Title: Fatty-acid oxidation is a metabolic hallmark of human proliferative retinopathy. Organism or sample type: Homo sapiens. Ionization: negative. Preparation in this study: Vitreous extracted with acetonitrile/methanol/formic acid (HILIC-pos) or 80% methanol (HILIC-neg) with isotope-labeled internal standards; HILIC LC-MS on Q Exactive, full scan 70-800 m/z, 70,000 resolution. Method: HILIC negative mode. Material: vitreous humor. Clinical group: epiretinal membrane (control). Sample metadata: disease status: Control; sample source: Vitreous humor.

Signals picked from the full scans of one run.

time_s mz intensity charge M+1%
333 129.019 1.4e5 - -
334 105.019 8.0e5 - -
334 213.075 2.6e5 - -
334 172.950 1.5e5 - -
334 214.079 1.4e5 - -
335 119.017 1.0e6 - -
335 242.176 1.3e5 - -
336 76.970 1.6e6 - -
337 119.017 1.1e6 - -
337 108.996 1.7e6 - -
337 175.036 3.2e5 - -
337 175.036 3.1e5 - -
337 141.012 3.6e5 - -
338 141.011 3.4e5 - -
339 214.079 1.4e5 - -
339 119.017 1.0e6 1 3
340 141.012 3.5e5 - -
340 175.037 3.0e5 - -
340 476.291 2.0e5 - -
341 157.994 1.8e5 - -
342 141.026 1.4e5 - -
344 494.320 1.9e5 - -
345 213.075 2.4e5 - -
346 172.950 1.6e5 - -
346 141.011 3.3e5 - -
346 119.017 9.0e5 - -
346 274.060 3.8e5 - -
346 450.276 1.7e5 - -
346 299.063 1.6e5 - -
346 214.079 1.4e5 - -
346 432.265 1.3e5 - -
347 175.037 2.5e5 - -
348 108.996 1.4e6 - -
348 158.989 2.6e5 - -
349 175.035 3.0e5 - -
349 254.020 2.0e5 - -
349 141.012 3.0e5 - -
349 497.276 2.0e5 - -
350 108.996 1.6e6 - -
350 99.006 1.5e6 - -
350 538.346 1.4e5 - -
350 96.976 1.5e6 - -
350 172.950 1.6e5 - -
350 143.022 4.5e5 - -
351 76.970 1.7e6 - -
351 96.976 1.5e6 - -
351 116.929 4.2e5 - -
351 141.011 2.9e5 1 12
351 175.037 2.8e5 - -
352 76.970 1.6e6 - -
353 90.986 2.1e5 - -
353 172.950 1.6e5 - -
353 99.006 1.5e6 - -
353 141.020 6.7e5 - -
354 213.075 2.2e5 - -
355 76.970 1.3e6 - -
355 175.037 2.4e5 - -
356 96.976 1.5e6 - -
356 141.012 2.8e5 - -
356 108.996 1.5e6 - -
356 96.976 1.4e6 - -
356 76.970 1.4e6 - -
357 105.019 8.4e5 - -
357 213.075 2.7e5 - -
358 175.037 2.7e5 - -
358 172.951 1.5e5 - -
359 99.006 1.4e6 - -
359 96.976 1.4e6 - -
359 119.017 8.4e5 1 4
359 254.961 6.0e5 - -
360 530.298 1.4e5 - -
360 172.951 1.6e5 - -
361 99.006 1.4e6 - -
361 96.977 1.5e5 - -
361 581.371 1.8e5 - -
361 132.996 3.6e5 - -
362 469.289 1.5e5 - -
362 141.012 2.7e5 - -
362 270.935 1.6e5 - -
362 96.976 1.2e6 - -
363 214.079 1.5e5 - -
363 242.176 1.3e5 - -
364 87.009 1.7e6 - -
365 99.006 1.3e6 - -
365 212.086 3.2e5 - -
365 172.951 1.6e5 - -
366 96.977 1.1e6 - -
366 213.075 2.2e5 - -
366 214.079 1.3e5 - -
367 116.929 5.0e5 - -
367 87.009 1.4e6 - -
368 96.977 9.9e5 - -
369 108.996 1.4e6 - -
369 172.951 1.7e5 - -
369 96.976 1.1e6 - -
369 119.017 7.1e5 1 3
370 99.006 1.2e6 - -
371 178.051 1.4e5 - -
371 87.009 1.4e6 - -
371 175.035 2.8e5 - -
